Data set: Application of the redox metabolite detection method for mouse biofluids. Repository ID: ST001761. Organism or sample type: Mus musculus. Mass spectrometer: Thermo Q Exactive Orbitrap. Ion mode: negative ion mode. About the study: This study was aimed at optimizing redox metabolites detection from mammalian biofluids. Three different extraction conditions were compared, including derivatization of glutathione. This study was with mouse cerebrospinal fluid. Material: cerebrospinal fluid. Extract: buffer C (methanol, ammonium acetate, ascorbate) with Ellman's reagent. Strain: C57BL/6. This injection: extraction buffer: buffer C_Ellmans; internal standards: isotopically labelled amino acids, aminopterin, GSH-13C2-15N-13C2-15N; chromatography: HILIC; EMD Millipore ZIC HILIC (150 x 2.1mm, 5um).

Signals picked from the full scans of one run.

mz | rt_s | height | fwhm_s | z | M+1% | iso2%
257.981 | 564 | 6.0e6 | 3 | 1 | 16 | 19
570.998 | 564 | 2.4e6 | 3 | 1 | 19 | 7
426.937 | 564 | 2.3e6 | 3 | 1 | 16 | 15
375.038 | 564 | 1.6e6 | 13 | - | - | -
169.992 | 564 | 1.4e6 | 6 | - | - | -
152.989 | 564 | 1.2e6 | 6 | - | - | -
394.966 | 573 | 1.0e8 | 3 | 1 | 17 | 8
306.985 | 573 | 8.3e6 | 3 | 1 | 12 | 8
257.981 | 573 | 5.9e6 | 3 | 1 | 15 | 23
277.943 | 573 | 2.3e6 | 15 | - | - | -
426.937 | 573 | 1.9e6 | 3 | 1 | 16 | 11
570.998 | 573 | 1.4e6 | 3 | 1 | 22 | 7
790.942 | 573 | 3.5e6 | 4 | 1 | 38 | -
169.992 | 573 | 1.2e6 | 6 | - | - | -
152.989 | 573 | 1.1e6 | 6 | - | - | -
174.041 | 579 | 1.2e6 | 14 | 1 | 6 | -
394.965 | 580 | 5.4e7 | 3 | 1 | 15 | 8
306.985 | 580 | 3.7e6 | 3 | 1 | 13 | 10
257.981 | 580 | 2.6e6 | 3 | 1 | 14 | 21
426.937 | 580 | 1.1e6 | 3 | 1 | 14 | 11
426.938 | 585 | 1.2e6 | 3 | 1 | 18 | 13
394.965 | 586 | 5.5e7 | 3 | 1 | 17 | 8
306.985 | 586 | 4.6e6 | 3 | 1 | 12 | 8
257.981 | 586 | 2.7e6 | 3 | 1 | 14 | 21
129.019 | 589 | 2.9e6 | 14 | - | - | -
175.025 | 592 | 4.7e7 | 6 | 1 | 7 | 1
115.004 | 592 | 1.6e6 | 6 | - | - | -
426.937 | 594 | 2.2e6 | 3 | 1 | 16 | 12
375.038 | 594 | 1.2e6 | 4 | 1 | 13 | -
394.965 | 594 | 2.2e8 | 3 | 1 | 17 | 8
306.985 | 594 | 2.2e7 | 3 | 1 | 12 | 8
257.981 | 594 | 1.9e7 | 3 | 1 | 14 | 21
153.997 | 594 | 1.8e7 | 6 | 1 | 6 | 5
790.942 | 594 | 1.0e7 | 4 | - | - | -
169.992 | 594 | 3.2e6 | 4 | - | - | -
152.989 | 594 | 2.7e6 | 6 | - | - | -
229.987 | 594 | 1.8e6 | 3 | - | - | -
260.993 | 594 | 1.7e6 | 3 | 1 | 9 | 9
276.987 | 594 | 1.3e6 | 3 | - | - | -
321.985 | 594 | 1.2e6 | 3 | - | - | -
87.009 | 597 | 2.5e6 | 10 | - | - | -
111.009 | 598 | 1.5e6 | 13 | - | - | -
394.965 | 600 | 6.3e7 | 3 | 1 | 17 | 8
306.985 | 600 | 5.2e6 | 3 | 1 | 13 | 9
257.981 | 600 | 3.4e6 | 3 | 1 | 14 | 25
426.937 | 600 | 1.2e6 | 3 | 1 | 16 | 16
99.009 | 600 | 1.3e6 | 13 | - | - | -
578.960 | 601 | 1.8e6 | 27 | - | - | -
426.955 | 602 | 1.5e6 | 34 | - | - | -
101.024 | 602 | 1.3e6 | 8 | - | - | -
219.176 | 604 | 1.9e6 | 646 | - | - | -
394.965 | 607 | 8.2e7 | 4 | 1 | 16 | 8
306.985 | 607 | 7.1e6 | 4 | 1 | 13 | 9
87.009 | 607 | 5.2e6 | 9 | 1 | 3 | -
257.981 | 607 | 3.8e6 | 4 | 1 | 14 | 26
94.981 | 607 | 3.1e6 | 35 | - | - | -
427.054 | 607 | 1.8e6 | 16 | - | - | -
245.971 | 607 | 1.5e6 | 15 | 1 | 7 | -
426.938 | 607 | 1.1e6 | 4 | 1 | 12 | 10
409.044 | 608 | 4.8e6 | 20 | - | - | -
191.020 | 609 | 2.1e7 | 28 | 1 | 7 | -
147.030 | 609 | 1.7e7 | 27 | 1 | 6 | 1
129.019 | 609 | 1.3e7 | 27 | 1 | 6 | 1
209.030 | 609 | 4.7e6 | 27 | 1 | 7 | -
111.009 | 609 | 2.6e6 | 24 | 1 | 6 | -
165.041 | 609 | 2.0e6 | 28 | 1 | 6 | -
401.058 | 609 | 1.9e6 | 21 | 1 | 13 | 5
99.009 | 609 | 1.7e6 | 20 | 1 | 5 | -
383.047 | 610 | 1.7e6 | 22 | 1 | 15 | 3
145.014 | 611 | 1.2e6 | 42 | 1 | 6 | -
394.965 | 613 | 9.5e7 | 4 | 1 | 17 | 8
306.985 | 613 | 8.3e6 | 4 | 1 | 13 | 9
257.981 | 613 | 6.3e6 | 4 | 1 | 12 | 21
790.942 | 613 | 4.0e6 | 9 | 1 | 33 | -
391.033 | 613 | 3.3e6 | 21 | 1 | 14 | -
408.047 | 613 | 1.3e6 | 18 | - | - | -
394.966 | 620 | 4.2e7 | 6 | 1 | 16 | 8
306.986 | 620 | 3.4e6 | 6 | 1 | 13 | 10
257.982 | 620 | 2.0e6 | 4 | 1 | 15 | 24
394.966 | 626 | 3.8e7 | 4 | 1 | 16 | 8
306.986 | 626 | 2.9e6 | 4 | 1 | 12 | 8
257.982 | 626 | 1.6e6 | 4 | 1 | 12 | 23
395.969 | 633 | 4.6e6 | 4 | - | - | -
306.986 | 633 | 2.4e6 | 4 | 1 | 12 | -
396.960 | 633 | 2.3e6 | 4 | - | - | -
257.982 | 633 | 1.1e6 | 4 | 1 | 15 | 29
394.966 | 639 | 7.7e7 | 4 | 1 | 16 | 8
175.025 | 639 | 4.6e7 | 9 | 1 | 7 | 1
306.986 | 639 | 6.3e6 | 4 | 1 | 12 | 8
257.982 | 639 | 3.7e6 | 4 | 1 | 12 | 27
790.943 | 639 | 1.7e6 | 9 | - | - | -
426.938 | 639 | 1.5e6 | 4 | 1 | 15 | 10
115.004 | 639 | 1.5e6 | 13 | - | - | -
94.981 | 641 | 2.6e6 | 17 | - | - | -
173.009 | 644 | 1.5e6 | 33 | 1 | 6 | -
111.009 | 644 | 1.2e6 | 24 | - | - | -
135.030 | 655 | 1.1e7 | 15 | 1 | 4 | 1
207.015 | 655 | 2.1e6 | 15 | 1 | 7 | 2
578.960 | 655 | 1.7e6 | 20 | 1 | 25 | 13
394.965 | 661 | 2.5e7 | 4 | 1 | 16 | 8
94.981 | 661 | 2.6e6 | 79 | - | - | -
306.985 | 661 | 1.7e6 | 4 | 1 | 10 | 8
394.966 | 670 | 3.9e7 | 4 | 1 | 16 | 8
306.985 | 670 | 2.8e6 | 4 | 1 | 12 | 9
257.982 | 670 | 1.2e6 | 4 | 1 | 14 | 26
394.965 | 692 | 7.7e6 | 6 | 1 | 16 | 8
88.988 | 696 | 3.4e6 | 15 | - | - | -
394.966 | 706 | 2.1e7 | 4 | 1 | 17 | 8
306.985 | 706 | 1.7e6 | 4 | 1 | 12 | 8
394.966 | 714 | 1.6e7 | 3 | 1 | 15 | 7
154.015 | 714 | 1.5e6 | 39 | 1 | 6 | -
306.985 | 714 | 1.1e6 | 3 | 1 | 12 | 8
96.960 | 714 | 1.1e6 | 11 | - | - | -
394.965 | 719 | 2.3e7 | 4 | 1 | 18 | 8
306.985 | 719 | 1.7e6 | 4 | 1 | 12 | 10
394.965 | 727 | 3.2e7 | 4 | 1 | 16 | 8
306.985 | 727 | 2.3e6 | 4 | 1 | 13 | 7
198.990 | 729 | 5.3e6 | 24 | - | - | -
199.982 | 729 | 3.3e6 | 24 | 1 | 8 | -
213.982 | 729 | 2.6e6 | 26 | 1 | 8 | -
197.987 | 733 | 7.4e7 | 24 | - | - | -
394.965 | 733 | 4.8e7 | 3 | 1 | 16 | 8
175.025 | 733 | 2.2e7 | 15 | 1 | 6 | 1
153.997 | 733 | 1.2e7 | 24 | 1 | 6 | 4
306.985 | 733 | 3.8e6 | 3 | 1 | 11 | 7
257.981 | 733 | 1.7e6 | 3 | 1 | 14 | 26
106.996 | 733 | 1.5e6 | 17 | 1 | 6 | 6
152.989 | 733 | 1.1e6 | 22 | - | - | -
394.965 | 749 | 2.0e7 | 3 | 1 | 17 | 8
306.985 | 749 | 1.6e6 | 3 | 1 | 11 | 7
394.966 | 755 | 3.9e7 | 3 | 1 | 17 | 8
175.025 | 755 | 1.8e7 | 9 | 1 | 6 | 1
306.986 | 755 | 3.1e6 | 3 | 1 | 11 | 9
257.982 | 755 | 1.5e6 | 3 | 1 | 13 | 25
198.005 | 762 | 5.9e6 | 42 | 1 | 8 | 1
394.965 | 763 | 2.3e7 | 4 | 1 | 17 | 8
306.985 | 763 | 1.8e6 | 4 | 1 | 13 | 8
394.965 | 768 | 1.8e7 | 4 | 1 | 16 | 8
306.985 | 768 | 1.4e6 | 4 | 1 | 13 | 8
94.981 | 773 | 2.2e6 | 24 | - | - | -
394.965 | 777 | 1.6e7 | 5 | 1 | 15 | 8
306.985 | 777 | 1.2e6 | 5 | 1 | 13 | 8
394.966 | 783 | 1.9e7 | 3 | 1 | 18 | 8
306.986 | 783 | 1.5e6 | 3 | 1 | 12 | 9
394.966 | 788 | 9.5e6 | 4 | 1 | 16 | 8
394.966 | 792 | 5.7e7 | 3 | 1 | 16 | 8
306.986 | 792 | 5.0e6 | 3 | 1 | 14 | 9
153.997 | 792 | 4.4e6 | 9 | 1 | 6 | 4
257.982 | 792 | 3.6e6 | 3 | 1 | 12 | 22
394.966 | 811 | 9.7e6 | 6 | 1 | 17 | 8
394.966 | 817 | 1.3e7 | 4 | 1 | 16 | 8
394.966 | 821 | 1.4e7 | 4 | 1 | 16 | 9
394.966 | 825 | 2.4e7 | 3 | 1 | 16 | 8
306.986 | 825 | 1.9e6 | 3 | 1 | 13 | 10
94.981 | 827 | 2.1e6 | 65 | - | - | -
394.965 | 833 | 2.5e7 | 4 | 1 | 18 | 8
306.985 | 833 | 2.0e6 | 4 | 1 | 13 | 9
153.997 | 844 | 1.5e6 | 13 | 1 | 6 | 4
394.965 | 846 | 2.8e7 | 9 | 1 | 17 | 8
306.985 | 846 | 2.2e6 | 9 | 1 | 12 | 10
394.966 | 889 | 8.5e6 | 3 | 1 | 15 | 8
410.961 | 889 | 5.3e6 | 24 | - | - | -
213.982 | 889 | 2.0e6 | 35 | 1 | 7 | 5
153.997 | 889 | 1.1e6 | 35 | - | - | -
94.981 | 893 | 1.9e6 | 6 | - | - | -
394.966 | 901 | 1.3e7 | 3 | 1 | 16 | 8
175.025 | 901 | 1.2e7 | 6 | 1 | 6 | 1
94.981 | 907 | 1.8e6 | 6 | - | - | -
94.981 | 916 | 1.8e6 | 6 | - | - | -
94.982 | 921 | 1.9e6 | 6 | - | - | -
94.981 | 924 | 1.6e6 | 5 | - | - | -
394.967 | 933 | 8.4e6 | 3 | 1 | 15 | 7
175.025 | 933 | 6.4e6 | 11 | - | - | -
394.969 | 946 | 8.1e6 | 3 | 1 | 15 | 8
219.177 | 951 | 1.4e6 | 87 | - | - | -
94.982 | 957 | 1.9e6 | 17 | - | - | -
94.981 | 966 | 1.7e6 | 14 | - | - | -
94.982 | 982 | 1.7e6 | 6 | - | - | -
197.988 | 988 | 1.3e6 | 44 | - | - | -
94.981 | 993 | 1.7e6 | 12 | - | - | -
94.981 | 1002 | 1.8e6 | 5 | - | - | -
394.987 | 1005 | 1.6e6 | 6 | - | - | -
394.968 | 1008 | 1.5e7 | 30 | 1 | 16 | 8
94.981 | 1008 | 1.8e6 | 5 | - | - | -
197.988 | 1008 | 1.1e6 | 33 | - | - | -
94.981 | 1026 | 1.8e6 | 11 | - | - | -
94.981 | 1035 | 1.7e6 | 15 | - | - | -
94.981 | 1064 | 1.7e6 | 24 | - | - | -
394.969 | 1067 | 9.1e6 | 3 | 1 | 15 | 8
175.026 | 1067 | 8.0e6 | 6 | - | - | -
94.983 | 1079 | 1.5e6 | 6 | - | - | -
94.982 | 1080 | 1.7e6 | 8 | - | - | -
219.179 | 1085 | 1.2e6 | 24 | - | - | -
175.027 | 1088 | 2.1e6 | 23 | 1 | 6 | 1
394.972 | 1089 | 1.9e6 | 17 | - | - | -
94.983 | 1103 | 1.6e6 | 8 | - | - | -
394.973 | 1106 | 1.4e6 | 12 | - | - | -
94.983 | 1108 | 1.6e6 | 11 | - | - | -
94.981 | 1111 | 1.5e6 | 5 | - | - | -
394.978 | 1112 | 1.8e6 | 3 | 1 | 15 | 8
